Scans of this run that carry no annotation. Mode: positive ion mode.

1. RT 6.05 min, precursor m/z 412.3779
**large** 102.0917 / 255.2361 / 312.2927 / 369.1629 / 412.3827
**small** 111.1136 / 131.0841 / 217.1384 / 256.2311 / 257.1377 / 273.2656 / 277.2144 / 311.3049 / 313.2896 / 351.1933 / 387.1750 / 392.1842 / 393.3252

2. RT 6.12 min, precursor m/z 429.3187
**large** 121.1084 / 429.3232
**small** 88.1151 / 93.0696 / 117.0922 / 123.0782 / 125.0950 / 177.1602 / 193.1376 / 202.1121 / 283.1629 / 322.3429 / 323.3259 / 327.1704 / 345.2758 / 391.2849 / 395.2924 / 427.3061

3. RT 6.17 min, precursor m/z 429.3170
**large** 91.0541 / 105.0736 / 119.0896 / 157.0777 / 183.1185 / 217.1975 / 221.1658 / 223.1421 / 261.1272 / 265.2410 / 293.1898 / 315.1740 / 362.2599 / 367.2943 / 368.2071 / 380.1876 / 411.1982 / 429.3117

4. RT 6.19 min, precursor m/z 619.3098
**large** 499.3532 / 619.3015
**small** 165.0544 / 221.0761 / 237.0722 / 239.0825 / 319.2235 / 327.1909 / 349.1772 / 349.2342 / 455.3245 / 500.3530 / 539.3421 / 540.3420

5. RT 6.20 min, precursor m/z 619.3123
**large** 619.3074
**small** 239.0842 / 265.1053 / 309.1232 / 319.2196 / 349.2330 / 499.3569 / 500.3631 / 539.4156 / 540.3633

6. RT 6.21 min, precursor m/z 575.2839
**large** 495.3855 / 575.2792
**small** 125.0246 / 133.0846 / 177.1109 / 239.0869 / 257.2491 / 287.1505 / 293.2105 / 301.2795 / 327.1983 / 455.3301 / 456.3305 / 471.3230 / 495.3184 / 496.3908 / 573.3490 / 573.4129

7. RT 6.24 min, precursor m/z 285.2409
**large** 83.0821 / 95.0905 / 97.1037 / 101.0595 / 111.1148 / 137.0949 / 141.0881 / 153.1238 / 159.0924 / 159.1243 / 199.1993 / 212.1685 / 217.1936 / 225.2251 / 235.1984 / 246.0771 / 267.2352 / 276.9621

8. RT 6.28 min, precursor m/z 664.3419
**large** 393.2534 / 543.3806 / 544.3808 / 583.4340 / 584.4323 / 661.4446 / 664.3342
**small** 133.0801 / 181.0586 / 239.0885 / 283.1133 / 319.2240 / 349.1897 / 381.2585 / 391.2201 / 463.2484 / 585.4391 / 662.4505

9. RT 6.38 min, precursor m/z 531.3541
**large** 99.0802 / 104.0680 / 189.0426 / 209.1495 / 216.1011 / 259.1129 / 264.1877 / 297.2816 / 317.2580 / 323.1463 / 346.2057 / 413.2755 / 428.3475 / 528.2850 / 529.3507 / 531.3604
**small** 268.2654 / 327.1629

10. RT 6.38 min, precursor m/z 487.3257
**large** 485.2915 / 487.3298
**small** 121.0659 / 124.1170 / 125.0988 / 172.0435 / 191.1100 / 195.1748 / 215.1862 / 259.2362 / 264.1613 / 272.2688 / 301.1367 / 307.2218 / 346.2464 / 359.2084 / 417.2119 / 468.3762

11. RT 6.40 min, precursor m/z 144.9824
**large** 103.9556 / 121.9654 / 133.9616 / 144.9834

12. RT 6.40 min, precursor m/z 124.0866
**large** 105.9519 / 124.0872

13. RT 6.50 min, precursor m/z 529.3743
**large** 87.0453 / 133.0817 / 157.0942 / 177.1187 / 178.1205 / 191.1056 / 205.1142 / 209.1224 / 247.1993 / 273.2177 / 291.2335 / 335.2646 / 371.2541 / 403.2344 / 415.2749 / 427.2879 / 429.2898 / 527.3358

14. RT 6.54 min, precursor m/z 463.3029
**large** 463.3047
**small** 100.0515 / 156.0749 / 165.1164 / 177.1067 / 185.0364 / 193.0819 / 221.1459 / 252.9760 / 303.2060 / 337.1642 / 411.2202 / 430.2864 / 435.7879 / 444.3253 / 445.3030 / 461.1852 / 461.2964

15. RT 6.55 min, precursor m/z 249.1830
**large** 87.0784 / 155.0879 / 191.0973 / 201.1060 / 207.1524 / 209.0838 / 231.2090 / 233.1819

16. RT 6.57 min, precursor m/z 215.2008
**large** 89.0598 / 109.1042 / 157.1243 / 158.0301 / 163.1534 / 215.1977
**small** 101.0535 / 144.1106

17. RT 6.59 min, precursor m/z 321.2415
**large** 305.2460 / 319.2277 / 321.2375
**small** 91.0508 / 99.0820 / 107.0695 / 121.1003 / 165.1262 / 173.1289 / 183.0477 / 222.1565 / 247.2028 / 269.2344 / 277.2147 / 292.2005 / 299.1163

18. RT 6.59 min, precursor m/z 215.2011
**large** 91.0440 / 215.2000

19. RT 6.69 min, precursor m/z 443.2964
**large** 443.2990
**small** 107.0670 / 170.1073 / 226.2082 / 252.1715 / 283.2604 / 291.1015 / 304.2898 / 324.2823 / 340.3212 / 341.3558 / 368.3258 / 385.3010 / 425.3557 / 440.4016 / 441.3189 / 441.3688 / 441.4141

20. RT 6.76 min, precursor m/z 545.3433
**large** 85.0976 / 89.0620 / 95.0099 / 147.1136 / 176.0732 / 191.1415 / 219.0577 / 237.2452 / 259.1362 / 260.1449 / 277.1359 / 327.2334 / 329.2043 / 331.2187 / 343.2273 / 371.2114 / 387.2498 / 545.3388

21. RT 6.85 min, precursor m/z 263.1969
**large** 96.0874 / 105.0701 / 170.0926 / 261.1168

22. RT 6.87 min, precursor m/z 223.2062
**large** 95.0834 / 97.0648 / 98.1058 / 109.1073 / 123.1176 / 129.1214 / 149.1286 / 205.1925 / 206.1968
**small** 107.0826 / 177.9530 / 191.8395

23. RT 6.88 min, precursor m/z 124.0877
**large** 123.1128 / 123.9668 / 124.0860

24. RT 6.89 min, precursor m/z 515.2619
**large** 513.3577 / 515.2629
**small** 97.1025 / 205.1898 / 223.2070 / 224.2139 / 241.2212 / 249.1414 / 273.1667 / 289.1750 / 324.2611 / 395.3128 / 397.2744 / 398.2720 / 411.3093 / 435.3051 / 435.3655 / 436.3684

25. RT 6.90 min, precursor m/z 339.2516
**large** 337.1061 / 339.2485
**small** 149.0106 / 153.1173 / 157.1220 / 163.1420 / 195.1320 / 251.1598 / 273.2204 / 293.2050 / 299.1949 / 337.2397 / 337.2746

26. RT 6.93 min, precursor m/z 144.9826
**large** 121.9657 / 131.9606 / 144.9808
**small** 86.0592 / 103.9522 / 122.9695

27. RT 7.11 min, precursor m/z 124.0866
**large** 123.1200 / 123.9642 / 124.0858
**small** 124.0424

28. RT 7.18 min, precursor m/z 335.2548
**large** 333.2338 / 335.2537
**small** 82.0239 / 83.1054 / 95.0906 / 161.1281 / 172.1280 / 189.1293 / 275.2025 / 286.2354 / 294.1972 / 303.2330 / 317.2467 / 318.2402 / 321.1380 / 329.1957 / 333.1472 / 333.2721

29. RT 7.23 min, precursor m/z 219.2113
**large** 93.0695 / 95.0856 / 107.0878 / 137.1368 / 219.2129
**small** 106.0777 / 121.0986 / 135.1172

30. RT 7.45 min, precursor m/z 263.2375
**large** 95.0834 / 97.0980 / 107.0882 / 122.1043 / 189.1645 / 191.1773 / 205.1157 / 245.2343 / 246.2329 / 263.2340
**small** 109.0979 / 133.0951 / 147.1155 / 149.1346 / 163.1454 / 165.1620 / 166.1696 / 245.1450

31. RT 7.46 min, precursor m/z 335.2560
**large** 335.2534
**small** 133.0821 / 157.0152 / 167.1017 / 227.1712 / 250.2025 / 287.2263 / 287.2481 / 289.2400 / 290.9711 / 292.1004 / 293.3484 / 294.2502 / 305.2482 / 319.2725 / 332.1394 / 333.2434 / 333.2796

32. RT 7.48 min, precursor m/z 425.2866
**large** 425.2875
**small** 80.9505 / 153.1225 / 175.0969 / 181.0876 / 201.1636 / 215.9141 / 219.1772 / 221.1498 / 229.1978 / 239.2356 / 284.2698 / 380.3838 / 390.3056 / 406.3545 / 423.3210 / 423.3642 / 423.7803

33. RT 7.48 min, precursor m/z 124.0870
**large** 123.0806 / 123.1215 / 123.9652 / 124.0882

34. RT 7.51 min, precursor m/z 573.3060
**large** 493.4070 / 573.3013
**small** 117.0914 / 133.0866 / 165.0593 / 167.1045 / 183.1791 / 237.0773 / 297.2660 / 387.3672 / 407.3752 / 444.3216 / 484.3735 / 495.4032 / 499.3460 / 570.4272 / 570.5284 / 571.2866

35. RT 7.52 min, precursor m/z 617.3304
**large** 617.3275
**small** 124.0806 / 221.1383 / 265.0978 / 321.2397 / 329.2040 / 404.3176 / 405.2859 / 425.3315 / 497.3787 / 498.3794 / 499.3762 / 513.3666 / 537.3616 / 537.4390 / 539.4387 / 615.3754 / 615.4144

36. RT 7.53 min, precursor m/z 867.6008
**large** 867.5989
**small** 197.1309 / 233.0804 / 245.1610 / 279.1523 / 301.1660 / 302.1751 / 309.2706 / 310.2767 / 322.1727 / 397.2534 / 439.1609 / 446.2630 / 456.2410 / 485.3736 / 505.3429 / 566.4053 / 863.6540

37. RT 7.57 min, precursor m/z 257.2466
**large** 257.2433
**small** 97.0859 / 98.1039 / 99.0778 / 110.1019 / 115.0777 / 131.1040 / 139.1128 / 177.1600 / 181.1529 / 220.2069 / 237.2266

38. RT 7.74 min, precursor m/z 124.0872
**large** 124.0875
**small** 107.0618

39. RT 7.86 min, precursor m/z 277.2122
**large** 109.0964 / 149.0260 / 277.2107
**small** 191.0868 / 205.0874 / 263.0806

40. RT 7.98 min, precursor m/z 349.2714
**large** 107.0683 / 113.0615 / 153.1604 / 161.0967 / 179.9976 / 209.1498 / 291.2196 / 292.2776 / 295.2188 / 302.1132 / 313.2873 / 338.3661 / 347.1567 / 347.2614

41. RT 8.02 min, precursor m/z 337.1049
**large** 97.0707 / 97.0981 / 111.1194 / 163.1568 / 210.1858 / 273.2578 / 279.2731 / 335.1950 / 337.1081
**small** 167.1796 / 171.9807 / 255.1414 / 261.2580 / 279.1586 / 291.2587 / 335.2906

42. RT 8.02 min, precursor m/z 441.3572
**large** 441.3546
**small** 141.0885 / 180.0942 / 201.1218 / 201.1619 / 202.1141 / 203.1573 / 209.0959 / 226.2040 / 243.1648 / 311.3000 / 341.2805 / 365.2020 / 382.2915 / 425.3416 / 439.5106

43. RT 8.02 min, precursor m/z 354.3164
**large** 99.0581 / 117.0728 / 121.0646 / 131.0937 / 165.0918 / 180.0737 / 203.1362 / 209.2179 / 253.1428 / 313.2971 / 331.3003 / 332.3095 / 350.3222 / 354.3181
**small** 153.1258 / 243.1083 / 329.3275 / 333.3073

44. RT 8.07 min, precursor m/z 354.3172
**large** 77.0064 / 113.0786 / 166.0994 / 172.1540 / 219.0295 / 253.1643 / 291.1918 / 313.2906 / 331.3057 / 332.3083 / 354.3201
**small** 113.0599 / 131.0923 / 167.1105 / 197.0808 / 289.2440 / 307.2501 / 332.9651

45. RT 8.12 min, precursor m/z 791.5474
**large** 791.5424
**small** 117.0919 / 167.1035 / 181.0847 / 184.0722 / 255.2282 / 266.1707 / 311.2952 / 331.1721 / 370.1967 / 470.2164 / 535.2536 / 708.4514 / 709.4833 / 709.9649 / 753.5108 / 788.5118 / 789.5307

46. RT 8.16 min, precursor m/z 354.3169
**large** 109.0686 / 141.0888 / 147.0861 / 231.2154 / 251.1276 / 270.3185 / 279.1721 / 284.2756 / 327.2875 / 331.2981 / 332.3154 / 354.3145
**small** 131.0866 / 295.1659 / 335.2540

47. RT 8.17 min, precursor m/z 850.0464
**large** 675.9831 / 808.0018 / 809.0042 / 850.0383
**small** 253.2175 / 404.1239 / 451.9735 / 459.2834 / 471.9580 / 542.9793 / 543.9603 / 563.9735 / 656.0171 / 695.9893 / 750.5494

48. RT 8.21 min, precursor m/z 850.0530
**large** 359.9364 / 543.9562 / 563.9645 / 675.9700 / 807.9962 / 809.0133 / 850.0461
**small** 173.1189 / 191.1101 / 228.9284 / 255.2016 / 339.9371 / 414.9322 / 431.9347 / 594.9914 / 676.9935 / 693.9818 / 749.5285

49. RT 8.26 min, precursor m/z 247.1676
**large** 124.0874 / 190.1122 / 205.1151

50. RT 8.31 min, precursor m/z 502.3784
**large** 115.0741 / 115.1116 / 117.0911 / 173.1537 / 175.1335 / 176.1397 / 233.1746 / 291.2196 / 292.2111 / 407.3027
**small** 101.0952 / 135.1027 / 173.1183 / 231.2027 / 234.1791 / 309.2319 / 349.2662 / 367.2679

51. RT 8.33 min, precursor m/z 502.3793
**large** 115.0749 / 115.1108 / 117.0910 / 118.0956 / 173.1545 / 175.1335 / 233.1752 / 291.2162
**small** 116.1139 / 133.0855 / 174.1642 / 176.1329 / 231.2008 / 234.1958 / 251.1889 / 309.2305 / 349.2623 / 367.2753

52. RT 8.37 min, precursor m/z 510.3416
**large** 89.0574 / 115.1092 / 119.0875 / 133.0871 / 149.0587 / 173.1435 / 175.1299 / 221.1279 / 231.1970 / 251.1667 / 285.2507 / 297.2168 / 309.1216 / 331.1661 / 334.1833 / 445.3131 / 508.4796 / 510.3466

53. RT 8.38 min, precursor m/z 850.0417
**large** 469.2946 / 675.9873 / 807.9945 / 850.0426
**small** 95.0882 / 236.9614 / 294.2018 / 353.1531 / 431.9476 / 460.9976 / 543.9695 / 619.4677 / 676.9861 / 808.9763 / 809.0104 / 809.0598 / 810.0212 / 847.6199

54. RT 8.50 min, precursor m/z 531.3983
**large** 115.0741 / 115.1107 / 117.0907 / 173.1537 / 174.1552 / 175.1320 / 233.1746 / 291.2143
**small** 101.0938 / 116.1137 / 118.0956 / 176.1374 / 231.1938 / 234.1779 / 292.2201 / 349.2599 / 407.2996 / 465.3432

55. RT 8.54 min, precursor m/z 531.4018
**large** 101.0942 / 115.0726 / 115.1107 / 117.0902 / 173.1531 / 175.1339 / 233.1753 / 349.2594
**small** 97.0627 / 159.1407 / 173.1233 / 176.1372 / 231.1924 / 291.2187 / 425.3062

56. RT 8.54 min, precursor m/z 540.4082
**large** 115.1116 / 117.0916 / 173.1539 / 174.1583 / 175.1320 / 185.1346 / 231.1960 / 233.1765 / 283.2817 / 289.2373 / 537.5407
**small** 81.0310 / 116.1132 / 214.1584 / 282.2777 / 369.2600 / 371.2445 / 429.2863

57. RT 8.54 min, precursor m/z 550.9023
**large** 101.0963 / 115.1112 / 117.0932 / 173.1501 / 174.1557 / 196.1451 / 231.1905 / 232.1996 / 254.9642 / 255.2355 / 273.2027 / 286.2788 / 371.2470 / 447.2914 / 487.3324 / 503.3719 / 505.3354 / 535.4515

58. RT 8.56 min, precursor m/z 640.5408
**large** 117.0883 / 133.0832 / 141.1183 / 167.0999 / 177.1147 / 178.1165 / 195.1177 / 245.2260 / 296.1652 / 298.2795 / 349.2648 / 370.2310 / 385.1487 / 445.4107 / 579.5016 / 623.5010 / 624.5349 / 640.5386

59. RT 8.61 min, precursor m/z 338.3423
**large** 111.1198 / 207.1426 / 207.2129 / 240.2287 / 336.2248 / 338.3445
**small** 164.1539 / 199.0943 / 209.2282 / 217.2009 / 237.2576 / 256.1721 / 279.1057 / 282.1315 / 297.2827 / 299.3094 / 319.2947

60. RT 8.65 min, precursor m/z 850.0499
**large** 675.9783 / 807.9971 / 808.9951 / 850.0432
**small** 175.9912 / 199.1520 / 299.9217 / 301.2061 / 368.9813 / 411.9468 / 427.2822 / 431.9443 / 583.9731 / 655.9519 / 677.9695 / 696.0249 / 810.0111

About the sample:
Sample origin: Homo sapiens
Mass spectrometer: maXis
Preparation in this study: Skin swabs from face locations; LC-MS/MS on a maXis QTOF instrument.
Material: facial skin swab
Treatment: Colgate facial cleanser
Time: day 14, 0 hours after use
Title: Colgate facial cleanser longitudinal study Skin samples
